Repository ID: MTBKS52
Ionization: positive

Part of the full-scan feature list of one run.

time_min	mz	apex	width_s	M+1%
16.04	141.988	3.2e1	7	-
16.04	542.527	1.9e1	5	-
16.05	538.488	7.0e1	24	-
16.05	636.591	6.9e1	5	56
16.05	554.529	6.7e1	9	-
16.05	540.508	6.0e1	17	-
16.05	553.516	3.5e1	5	-
16.05	656.559	3.0e1	4	-
16.05	136.026	2.5e1	3	-
16.05	621.387	2.4e1	7	-
16.05	671.556	2.1e1	4	-
16.05	701.608	2.0e1	4	-
16.05	265.953	1.7e1	4	-
16.05	142.994	1.2e1	4	-
16.06	524.479	5.6e1	22	-
16.06	577.514	4.9e1	5	-
16.06	642.548	4.6e1	8	-
16.06	658.568	4.3e1	6	-
16.06	506.431	2.6e1	6	-
16.06	712.598	2.4e1	5	-
16.06	927.165	1.9e1	8	-
16.07	638.607	5.7e1	6	-
16.07	645.569	3.9e1	3	-
16.07	728.648	2.4e1	7	-
16.07	707.649	2.2e1	5	-
16.07	653.511	1.9e1	5	-
16.08	678.627	5.1e1	13	-
16.08	628.541	4.6e1	5	-
16.08	591.522	3.9e1	3	-
16.08	546.463	3.9e1	6	-
16.08	716.633	3.1e1	4	-
16.08	215.123	2.8e1	2	-
16.08	667.622	2.3e1	4	-
16.08	527.498	2.1e1	5	-
16.08	519.420	2.0e1	5	-
16.08	443.300	1.2e1	4	-
16.08	548.482	5.3e1	5	-
16.08	581.533	5.1e1	20	-
16.08	649.586	3.4e1	7	-
16.08	811.419	3.2e1	4	-
16.08	103.959	2.2e1	6	-
16.08	158.962	2.2e1	16	-
16.08	530.427	1.6e1	4	-
16.09	576.496	7.3e1	6	52
16.09	662.602	6.8e1	15	-
16.09	690.614	3.8e1	5	-
16.09	555.525	3.4e1	4	-
16.09	186.974	2.5e1	6	-
16.09	732.679	2.4e1	5	-
16.09	223.983	2.4e1	4	-
16.09	698.611	2.3e1	4	-
16.09	734.682	2.0e1	6	-
16.09	701.621	1.8e1	5	-
16.09	715.136	1.7e1	2	-
16.09	504.428	1.6e1	4	-
16.10	550.489	6.9e1	14	-
16.10	664.613	6.5e1	11	-
16.10	610.571	6.4e1	8	-
16.10	644.561	5.9e1	5	-
16.10	645.556	4.2e1	4	-
16.10	146.982	3.6e1	6	-
16.10	631.551	3.4e1	6	-
16.10	718.643	3.3e1	6	-
16.10	659.574	2.9e1	3	-
16.10	468.433	2.2e1	5	-
16.10	500.480	1.5e1	4	-
16.10	149.024	1.4e1	6	-
16.11	622.580	7.8e1	10	-
16.11	556.539	3.0e1	6	-
16.11	514.492	2.3e1	3	-
16.11	699.588	1.9e1	6	-
16.11	651.391	1.2e1	4	-
16.12	650.601	7.0e1	9	-
16.12	658.579	5.1e1	4	-
16.12	553.506	4.5e1	6	-
16.12	338.324	3.2e1	4	-
16.12	677.617	3.0e1	6	-
16.12	523.461	2.7e1	8	-
16.12	102.132	2.0e1	5	-
16.13	562.491	7.1e1	18	-
16.13	660.585	6.3e1	22	-
16.13	548.476	5.0e1	32	-
16.13	579.525	4.7e1	10	-
16.13	600.492	4.3e1	8	59
16.13	640.619	2.9e1	8	-
16.13	497.437	1.4e1	8	-
16.13	725.594	1.3e1	5	-
16.13	729.632	1.3e1	6	-
16.13	678.635	4.7e1	11	-
16.13	688.620	3.7e1	5	-
16.13	111.523	3.2e1	9	-
16.13	691.649	2.0e1	9	-
16.13	485.325	1.9e1	5	-
16.13	301.131	1.5e1	4	-
16.14	634.575	7.8e1	13	-
16.14	616.527	6.3e1	8	-
16.14	672.596	4.2e1	4	-
16.14	651.613	3.9e1	6	-
16.14	480.407	3.3e1	7	-
16.14	659.562	3.0e1	4	-
